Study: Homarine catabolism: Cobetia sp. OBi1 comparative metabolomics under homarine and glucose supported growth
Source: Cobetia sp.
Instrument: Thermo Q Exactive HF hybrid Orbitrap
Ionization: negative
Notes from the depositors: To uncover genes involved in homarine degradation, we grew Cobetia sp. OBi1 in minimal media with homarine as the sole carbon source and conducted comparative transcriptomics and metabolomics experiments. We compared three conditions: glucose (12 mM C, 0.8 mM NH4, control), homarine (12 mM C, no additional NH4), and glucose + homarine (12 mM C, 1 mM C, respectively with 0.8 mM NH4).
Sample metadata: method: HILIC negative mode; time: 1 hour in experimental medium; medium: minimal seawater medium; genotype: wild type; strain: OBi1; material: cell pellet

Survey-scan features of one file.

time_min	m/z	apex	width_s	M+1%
6.11	119.060	6.6e4	28	-
6.11	146.035	5.6e4	6	-
6.11	133.040	5.5e4	8	-
6.11	165.077	4.9e4	29	-
6.11	174.078	4.5e4	8	-
6.11	185.082	4.1e4	11	-
6.11	151.062	3.9e4	6	-
6.11	94.040	3.9e4	8	-
6.11	158.046	3.7e4	12	-
6.11	164.082	3.0e4	21	-
6.13	134.972	3.1e4	10	-
6.15	76.987	2.1e5	7	-
6.15	66.009	1.2e5	14	-
6.15	69.008	8.8e4	12	-
6.15	108.019	7.7e4	9	-
6.15	61.027	4.7e4	15	-
6.15	110.043	3.9e4	7	-
6.15	104.024	3.6e4	12	-
6.15	337.331	3.2e4	16	-
6.16	129.030	3.2e4	38	-
6.18	137.940	9.7e4	45	-
6.20	125.899	6.0e4	29	-
6.23	135.055	4.4e4	4	-
6.25	227.132	3.8e4	15	-
6.25	146.097	3.6e4	19	-
6.28	157.086	3.2e4	51	-
6.28	197.005	3.0e4	7	-
6.33	172.062	5.0e4	5	-
6.36	157.051	9.7e4	8	-
6.36	161.082	4.2e4	13	-
6.36	110.043	3.0e4	9	-
6.38	158.016	4.4e4	22	-
6.40	157.012	1.3e5	22	-
6.40	94.962	3.9e4	30	-
6.41	197.005	3.8e4	15	-
6.43	136.027	3.4e4	20	-
6.45	336.899	5.9e4	38	-
6.45	200.997	5.1e4	9	-
6.45	330.978	3.0e4	14	-
6.48	119.060	3.7e4	6	-
6.50	136.051	2.0e5	6	-
6.50	107.043	1.7e5	8	-
6.50	122.035	1.6e5	5	-
6.50	121.051	1.3e5	10	-
6.50	133.051	1.3e5	10	-
6.50	150.066	1.3e5	6	-
6.50	163.062	1.2e5	16	-
6.50	134.035	1.2e5	18	-
6.50	131.035	1.0e5	6	-
6.50	121.040	6.3e4	10	-
6.50	125.899	5.8e4	14	-
6.50	162.078	4.6e4	21	-
6.50	370.869	3.5e4	11	-
6.50	68.024	3.5e4	19	-
6.50	187.062	3.4e4	9	-
6.50	123.067	3.2e4	10	-
6.50	133.040	3.1e4	19	-
6.50	174.078	3.1e4	11	-
6.51	68.013	2.5e5	9	-
6.51	76.987	2.1e5	8	-
6.51	99.019	1.4e5	15	-
6.51	124.051	1.4e5	13	-
6.51	61.998	1.1e5	33	-
6.51	107.024	1.0e5	13	-
6.51	67.029	9.5e4	21	-
6.51	69.008	7.4e4	11	-
6.51	76.003	5.9e4	12	-
6.51	127.050	3.7e4	29	-
6.53	82.029	2.2e5	12	-
6.53	111.055	1.8e5	12	-
6.53	66.009	1.5e5	9	-
6.53	95.024	1.4e5	15	-
6.53	147.067	1.2e5	8	-
6.53	138.066	1.2e5	9	-
6.53	134.071	9.9e4	9	-
6.53	65.997	9.2e4	8	-
6.53	108.019	8.3e4	20	-
6.53	104.024	5.0e4	13	-
6.53	110.043	3.8e4	20	-
6.53	98.035	3.6e4	9	-
6.55	61.010	4.0e4	7	-
6.55	159.011	3.0e4	41	-
6.56	212.132	5.1e4	63	-
6.56	94.996	4.1e4	71	-
6.56	117.055	3.5e4	11	-
6.56	93.020	3.2e4	17	-
6.58	105.935	1.1e5	77	-
6.58	84.019	5.5e4	11	-
6.58	227.130	4.8e4	56	-
6.58	117.091	4.4e4	15	-
6.60	61.115	1.3e5	9	-
6.63	214.080	2.1e5	101	-
6.63	300.964	7.9e4	39	-
6.63	128.993	7.1e4	33	-
6.65	78.966	7.3e4	112	-
6.65	238.128	5.8e4	92	-
6.66	93.017	3.6e4	47	-
6.68	125.899	7.2e4	13	-
6.68	414.876	3.2e4	17	-
6.70	99.008	4.2e4	72	-
6.70	131.090	3.2e4	42	-
6.71	109.941	3.8e4	78	-
6.73	145.051	2.3e5	4	-
6.73	110.035	2.1e5	34	-
6.73	120.056	2.0e5	4	-
6.73	105.045	1.5e5	6	-
6.73	226.083	1.4e5	21	20
6.73	148.051	1.4e5	4	-
6.73	130.040	1.3e5	4	-
6.73	171.067	1.2e5	4	-
6.73	118.040	1.2e5	5	-
6.73	157.051	1.1e5	4	-
6.73	175.062	8.4e4	6	-
6.73	108.056	7.4e4	19	-
6.73	172.062	6.3e4	10	-
6.73	162.067	6.3e4	14	-
6.73	149.046	5.6e4	5	-
6.73	116.024	5.0e4	30	-
6.73	161.082	4.1e4	13	-
6.75	131.035	1.3e5	4	-
6.75	159.067	1.3e5	5	-
6.75	90.009	1.1e5	11	-
6.75	173.083	6.5e4	22	-
6.75	198.078	5.7e4	22	-
6.75	144.029	4.9e4	42	-
6.75	89.013	4.5e4	8	-
6.75	185.082	3.6e4	23	-
6.75	150.016	3.3e4	23	-
6.75	99.044	3.0e4	53	-
6.78	95.983	6.8e4	49	-
6.78	103.998	4.0e4	81	-
6.78	103.014	3.3e4	21	-
6.78	99.925	3.1e4	19	-
6.80	116.034	3.3e4	12	-
6.81	124.990	8.7e4	41	-
6.83	165.019	1.1e5	90	-
6.83	242.052	7.2e4	41	-
6.83	211.277	4.1e4	42	-
6.83	79.956	4.1e4	47	-
6.83	366.035	4.0e4	38	-
6.85	61.116	1.3e5	12	-
6.85	61.998	9.3e4	17	-
6.85	212.877	4.2e4	32	-
6.85	126.019	3.5e4	41	-
6.85	93.045	3.1e4	9	-
6.86	292.892	1.2e5	45	-
6.86	125.899	7.5e4	30	-
6.86	188.093	5.6e4	71	-
6.86	107.933	4.9e4	48	-
6.86	127.896	3.9e4	65	-
6.86	195.939	3.5e4	15	-
6.88	378.941	3.7e4	37	-
6.91	61.002	1.4e5	7	-
6.91	61.004	3.6e4	20	-
6.91	248.582	3.5e4	6	-
6.93	215.033	4.0e4	36	-
6.95	148.043	2.5e5	27	-
6.95	122.035	6.3e4	6	-
6.98	151.062	2.8e5	27	10
6.98	119.034	7.1e4	33	-
6.98	233.924	6.6e4	31	-
6.98	325.028	3.2e4	26	-
6.98	346.872	3.0e4	7	-
7.00	194.939	1.9e5	70	-
7.00	137.024	3.4e4	22	-
7.01	61.115	1.1e5	9	-
7.01	322.009	3.0e4	14	-
7.03	143.107	1.1e5	95	-
7.03	309.083	6.9e4	21	-
7.03	139.975	3.5e4	8	-
7.05	310.902	2.1e5	56	22
7.05	102.055	1.8e5	514	-
7.05	113.023	1.1e5	96	-
7.05	134.972	4.2e4	30	-
7.06	123.901	1.9e5	76	-
7.06	61.027	8.3e4	7	-
7.06	292.104	7.1e4	35	-
7.06	143.034	5.8e4	47	-
7.06	234.921	3.5e4	41	-
7.08	76.987	2.5e5	7	-
7.08	68.013	2.2e5	6	-
7.08	82.029	2.1e5	17	-
7.08	98.024	1.8e5	222	-
7.08	111.055	1.4e5	10	-
7.08	115.033	1.3e5	16	-
7.08	108.019	9.7e4	7	-
7.08	131.035	8.5e4	7	-
7.08	156.943	5.8e4	34	-
7.08	68.024	5.1e4	13	-
7.08	115.014	4.2e4	14	-
7.08	146.097	3.0e4	12	-
7.09	95.975	1.2e5	92	-
7.09	61.004	3.8e4	12	-
7.11	163.062	1.0e5	9	-
7.11	135.067	4.4e4	18	-
7.11	121.040	4.4e4	7	-
7.11	286.912	3.6e4	45	-
7.11	162.078	3.5e4	6	-
7.11	110.043	3.4e4	18	-
7.13	214.080	2.3e5	90	-
